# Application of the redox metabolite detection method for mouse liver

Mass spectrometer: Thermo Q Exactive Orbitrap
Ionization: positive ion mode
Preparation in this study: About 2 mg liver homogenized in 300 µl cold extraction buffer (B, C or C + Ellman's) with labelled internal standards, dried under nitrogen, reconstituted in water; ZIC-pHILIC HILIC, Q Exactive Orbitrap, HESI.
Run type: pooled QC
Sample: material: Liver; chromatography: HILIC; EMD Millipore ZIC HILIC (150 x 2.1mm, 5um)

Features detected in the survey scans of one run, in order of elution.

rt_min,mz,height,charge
9.58,731.111,5.2e4,-
9.58,397.078,4.1e4,-
9.58,251.047,3.3e4,-
9.60,87.044,1.9e5,-
9.60,156.964,1.6e5,-
9.60,227.114,1.4e5,-
9.60,489.043,1.4e5,-
9.60,384.114,1.3e5,-
9.60,511.025,4.8e4,-
9.60,190.026,4.6e4,-
9.60,540.068,3.5e4,-
9.60,272.035,2.4e4,-
9.63,192.024,2.5e5,-
9.63,86.060,2.0e5,-
9.63,234.077,8.9e4,-
9.63,148.066,6.8e4,-
9.63,288.105,5.8e4,-
9.63,570.124,5.7e4,-
9.63,518.086,5.7e4,-
9.63,378.053,5.6e4,-
9.63,338.182,5.2e4,-
9.63,471.104,4.9e4,-
9.63,170.042,4.9e4,-
9.63,250.051,4.4e4,-
9.63,214.006,4.3e4,-
9.63,355.044,3.8e4,-
9.63,150.014,3.5e4,-
9.65,146.980,1.5e5,-
9.65,545.461,1.1e5,-
9.65,175.071,9.8e4,-
9.65,178.071,3.8e4,-
9.65,101.060,3.8e4,-
9.65,143.040,3.2e4,-
9.65,113.000,2.8e4,-
9.68,562.096,1.1e5,-
9.68,252.107,9.8e4,-
9.68,227.034,7.3e4,-
9.68,266.123,6.9e4,-
9.68,145.061,5.0e4,-
9.68,881.108,4.9e4,-
9.68,559.094,4.8e4,-
9.68,173.165,4.4e4,-
9.68,568.184,4.0e4,-
9.68,260.027,3.6e4,-
9.68,460.269,3.5e4,-
9.68,148.109,3.3e4,-
9.68,178.152,3.2e4,-
9.68,180.062,3.2e4,-
9.68,337.088,3.1e4,-
9.71,205.053,2.0e5,-
9.71,328.057,1.0e5,-
9.71,859.128,9.3e4,1
9.71,332.145,7.9e4,-
9.71,278.123,6.8e4,-
9.71,592.137,6.1e4,-
9.71,250.111,5.3e4,-
9.71,548.142,4.9e4,-
9.71,463.147,3.8e4,-
9.71,401.239,3.7e4,-
9.71,159.149,3.0e4,-
9.73,569.061,1.3e5,-
9.73,145.050,1.2e5,-
9.73,538.134,1.2e5,-
9.73,198.053,1.1e5,-
9.73,116.107,9.5e4,-
9.73,161.128,8.6e4,-
9.73,246.097,7.3e4,-
9.73,130.061,6.8e4,-
9.73,285.119,6.0e4,-
9.73,149.058,5.8e4,-
9.73,148.053,5.3e4,-
9.73,247.092,4.1e4,-
9.73,85.048,3.7e4,-
9.73,148.097,3.6e4,-
9.73,512.415,3.4e4,-
9.73,125.096,2.6e4,-
9.76,549.034,1.3e5,-
9.76,837.146,1.3e5,1
9.76,172.072,9.4e4,-
9.76,198.037,5.1e4,-
9.76,742.106,4.6e4,-
9.76,405.145,4.4e4,-
9.76,228.037,4.3e4,-
9.76,206.067,4.1e4,-
9.76,172.097,3.7e4,-
9.76,185.117,2.5e4,-
9.78,250.093,1.8e5,-
9.78,543.026,1.7e5,-
9.78,516.152,1.1e5,-
9.78,720.124,9.7e4,-
9.78,222.029,7.2e4,-
9.78,264.107,7.1e4,-
9.78,263.049,7.0e4,-
9.78,220.082,6.4e4,-
9.78,198.085,5.5e4,-
9.78,174.992,4.1e4,-
9.78,150.027,3.9e4,-
9.78,405.300,3.1e4,-
9.81,582.061,2.4e5,1
9.81,965.099,1.6e5,1
9.81,202.071,1.3e5,-
9.81,743.143,8.8e4,-
9.81,274.103,7.8e4,-
9.81,340.028,7.2e4,-
9.81,573.491,5.1e4,-
9.81,327.078,4.6e4,-
9.81,684.201,4.3e4,-
9.81,126.266,3.9e4,-
9.81,504.765,3.6e4,-
9.81,201.087,3.5e4,-
9.81,76.459,3.4e4,-
9.81,123.117,3.4e4,-
9.81,76.458,3.2e4,-
9.81,164.092,3.1e4,-
9.81,156.042,2.8e4,-
9.83,376.026,1.4e5,-
9.83,342.139,1.3e5,-
9.83,239.148,8.1e4,-
9.83,176.055,7.9e4,-
9.83,273.000,7.4e4,-
9.83,158.045,7.3e4,-
9.83,246.156,7.2e4,-
9.83,116.034,6.7e4,-
9.83,758.567,5.7e4,-
9.83,104.107,5.3e4,-
9.83,442.037,5.2e4,-
9.83,179.064,4.8e4,-
9.83,115.112,4.7e4,-
9.83,264.054,4.0e4,-
9.83,82.014,3.9e4,-
9.85,264.047,9.2e4,-
9.85,86.096,8.7e4,-
9.85,74.024,5.6e4,-
9.85,178.152,4.3e4,-
9.85,151.112,3.9e4,-
9.85,321.093,3.7e4,-
9.85,142.123,3.5e4,-
9.85,141.066,3.1e4,-
9.88,88.039,1.1e5,-
9.88,721.045,7.6e4,-
9.88,364.072,6.7e4,-
9.88,357.282,5.1e4,-
9.88,270.097,4.9e4,-
9.88,754.072,4.6e4,-
9.88,395.161,4.2e4,-
9.88,265.179,4.2e4,-
9.88,177.055,4.0e4,-
9.88,181.122,3.9e4,-
9.88,271.103,2.8e4,-
9.88,535.264,2.8e4,-
9.90,184.138,1.4e5,-
9.90,251.994,9.7e4,-
9.90,715.029,5.1e4,-
9.90,347.156,4.6e4,-
9.90,102.091,4.1e4,-
9.90,232.169,3.2e4,-
9.93,306.058,1.7e5,-
9.93,345.105,1.4e5,-
9.93,184.087,1.2e5,-
9.93,155.010,1.1e5,-
9.93,356.086,9.6e4,-
9.93,416.053,8.4e4,-
9.93,113.071,6.1e4,-
9.93,258.984,5.2e4,-
9.93,400.050,4.3e4,-
9.93,139.055,4.3e4,-
9.93,96.044,3.9e4,-
9.93,252.123,2.9e4,-
9.93,188.130,2.5e4,-
9.95,190.047,1.8e5,-
9.95,284.052,1.4e5,-
9.95,302.063,1.4e5,-
9.95,561.013,1.3e5,-
9.95,113.107,1.2e5,-
9.95,177.106,9.4e4,-
9.95,405.000,8.9e4,-
9.95,382.981,8.4e4,-
9.95,263.054,8.1e4,-
9.95,932.097,7.4e4,-
9.95,554.995,6.3e4,-
9.95,375.002,6.2e4,-
9.95,426.983,5.8e4,-
9.95,367.004,5.7e4,-
9.95,582.994,4.6e4,-
9.95,614.483,4.3e4,-
9.95,253.179,4.1e4,-
9.95,380.337,3.7e4,-
9.95,758.220,3.6e4,-
9.95,144.138,3.2e4,-
9.95,169.086,3.1e4,-
9.98,309.129,1.2e5,-
9.98,353.020,7.5e4,-
9.98,176.962,7.1e4,-
9.98,199.017,6.7e4,-
9.98,296.056,6.2e4,-
9.98,275.052,5.1e4,-
9.98,293.021,4.9e4,-
9.98,148.025,3.4e4,-
9.98,178.035,3.4e4,-
9.98,182.165,2.9e4,-
9.98,464.144,2.8e4,-
9.98,118.068,2.5e4,-
10.00,310.113,2.2e5,-
10.00,253.008,2.0e5,-
10.00,622.033,1.8e5,-
10.00,272.980,1.4e5,-
10.00,336.140,8.4e4,-
10.00,425.022,7.6e4,-
10.00,458.178,6.6e4,-
10.00,447.004,6.5e4,-
10.00,178.071,6.3e4,-
10.00,210.977,5.4e4,-
10.00,292.102,4.9e4,-
10.00,600.520,4.6e4,-
10.00,463.147,4.2e4,-
10.00,232.959,4.1e4,-
10.00,644.013,3.9e4,-
10.00,298.976,3.6e4,-
10.00,135.080,3.4e4,-
10.00,236.017,3.2e4,-
10.00,289.273,2.4e4,-
10.04,216.985,2.2e5,-
10.04,491.032,1.0e5,-
10.04,120.065,1.0e5,-
10.04,541.021,9.1e4,-
10.04,855.065,6.3e4,-
10.04,468.016,5.4e4,-
10.04,410.980,3.7e4,-
10.04,123.117,3.1e4,-
10.08,360.150,1.8e5,-
10.08,335.063,1.5e5,-
10.08,752.072,1.2e5,-
10.08,308.090,9.4e4,-
10.08,339.069,7.5e4,-
10.08,482.198,5.6e4,-
10.08,802.082,3.8e4,-
10.08,426.099,3.8e4,-
10.08,177.055,3.1e4,-
10.11,97.028,2.0e5,-
10.11,422.036,1.7e5,-
10.11,213.016,1.6e5,-
10.11,671.061,1.4e5,-
10.11,649.078,1.3e5,-
10.11,126.055,1.1e5,-
10.11,954.106,9.1e4,-
10.11,196.073,8.9e4,-
10.11,932.125,8.1e4,-
10.11,370.101,7.7e4,-
10.11,342.069,7.2e4,-
10.11,142.050,5.9e4,-
10.11,167.154,5.5e4,-
10.11,457.169,4.8e4,-
10.11,559.094,4.5e4,-
10.11,408.272,3.9e4,-
10.11,210.196,3.5e4,-
10.11,424.363,3.2e4,-
10.15,652.052,2.0e5,-
10.15,405.009,1.7e5,-
10.15,188.055,1.5e5,-
10.15,369.007,1.3e5,-
10.15,625.114,7.5e4,-
10.15,112.051,5.8e4,-
10.15,653.146,5.6e4,-
10.15,210.061,5.1e4,-
10.15,426.991,3.9e4,-
10.15,404.016,3.6e4,-
10.15,287.221,2.4e4,-
10.19,353.112,2.0e5,-
10.19,511.097,2.0e5,1
10.19,388.181,7.4e4,-
10.19,376.144,5.1e4,-
10.19,472.001,4.9e4,-
10.19,646.039,4.6e4,-
10.19,110.071,2.8e4,-
10.22,260.053,9.9e4,-
10.22,227.064,8.0e4,-
10.22,381.100,6.7e4,-
10.22,653.055,3.8e4,-
10.22,684.202,3.7e4,-
10.22,282.118,3.6e4,-
10.22,235.056,3.1e4,-
10.22,174.992,2.9e4,-
10.26,172.072,1.5e5,-
10.26,191.066,9.4e4,-
10.26,156.987,6.8e4,-
10.26,214.969,6.7e4,-
10.26,450.158,6.2e4,-
10.26,251.034,5.7e4,-
10.26,332.156,4.5e4,-
10.26,273.119,4.0e4,-
10.26,280.103,3.7e4,-
10.26,282.035,3.4e4,-
10.26,256.263,3.4e4,-
10.26,758.219,2.4e4,-
10.26,186.149,2.4e4,-
10.30,231.097,1.5e5,-
10.30,255.008,1.3e5,-
10.30,174.998,1.0e5,-
10.30,236.998,7.6e4,-
10.30,126.103,4.9e4,-
10.30,144.987,4.6e4,-
10.30,144.138,4.3e4,-
10.30,451.007,3.8e4,-
10.30,293.989,3.6e4,-
10.30,361.365,3.4e4,-
10.30,276.166,3.3e4,-
10.30,468.389,2.9e4,-
10.33,262.103,1.3e5,-
10.33,439.142,1.3e5,-
10.33,213.048,6.0e4,-
10.33,284.085,4.4e4,-
10.33,231.026,3.9e4,-
10.33,261.144,3.9e4,-
10.33,381.079,3.8e4,-
10.33,129.139,3.5e4,-
10.33,226.159,3.2e4,-
10.33,165.088,3.1e4,-
10.33,177.055,3.0e4,-
10.33,101.096,2.9e4,-
10.33,255.064,2.9e4,-
10.33,358.980,2.8e4,-
10.33,394.352,2.6e4,-
10.33,336.310,2.6e4,-
10.33,172.097,2.4e4,-
10.37,275.171,1.3e5,-
10.37,697.101,6.8e4,-
10.37,196.980,6.0e4,-
10.37,414.999,4.6e4,-
10.37,585.045,4.1e4,-
10.37,427.031,3.8e4,-
10.37,187.071,3.7e4,-
10.37,178.152,2.6e4,-
10.41,393.018,2.2e5,-
10.41,128.954,2.1e5,-
10.41,719.082,5.3e4,-
10.41,157.080,4.2e4,-
10.41,387.010,4.0e4,-
10.41,202.922,3.7e4,-
10.41,144.927,3.4e4,-
10.41,437.345,3.4e4,-
10.41,173.165,3.1e4,-
10.44,364.121,1.5e5,-
10.44,139.018,1.5e5,-
10.44,299.121,1.2e5,-
10.44,239.014,7.0e4,-
10.44,235.092,6.6e4,-
10.44,274.990,4.4e4,-
10.44,482.405,4.1e4,-
10.44,292.113,4.0e4,-
10.44,250.051,4.0e4,-
10.44,188.176,3.7e4,-
10.44,265.179,3.4e4,-
10.44,72.081,3.2e4,-
10.44,117.102,2.9e4,-
10.44,380.337,2.8e4,-
10.44,180.044,2.8e4,-
10.44,253.180,2.7e4,-
10.44,460.269,2.3e4,-
10.48,232.140,2.0e5,-
10.48,262.151,1.6e5,-
10.48,342.139,1.3e5,-
10.48,490.073,6.8e4,-
10.48,475.095,6.2e4,-
10.48,204.134,5.5e4,-
10.48,234.144,4.9e4,-
10.48,178.993,3.7e4,-
10.48,121.040,3.5e4,-
10.48,176.165,3.3e4,-
10.48,340.393,2.9e4,-
10.48,169.122,2.5e4,-
10.48,332.005,2.3e4,-
10.52,220.925,5.0e4,-
10.52,143.082,3.4e4,-
10.52,132.077,2.6e4,-
10.52,327.078,2.5e4,-
10.52,213.016,2.3e4,-
10.55,185.990,1.6e5,-
10.55,354.139,6.7e4,-
10.55,221.077,4.8e4,-
10.55,120.966,4.5e4,-
10.55,236.995,3.7e4,-
10.55,305.949,3.4e4,-
10.55,220.004,3.3e4,-
10.55,340.267,2.9e4,-
10.55,168.123,2.5e4,-
10.55,125.096,2.3e4,-
10.59,346.041,1.3e5,-
10.59,402.056,9.6e4,-
10.59,309.129,8.0e4,-
10.59,283.967,6.5e4,-
10.59,112.050,6.1e4,-
10.59,424.038,5.7e4,-
10.59,395.058,5.0e4,-
10.59,305.027,4.9e4,-
10.59,444.332,4.3e4,-
10.59,667.122,4.0e4,-
10.59,260.011,3.8e4,-
10.59,203.184,3.5e4,-
10.59,101.060,3.3e4,-
10.59,369.428,3.2e4,-
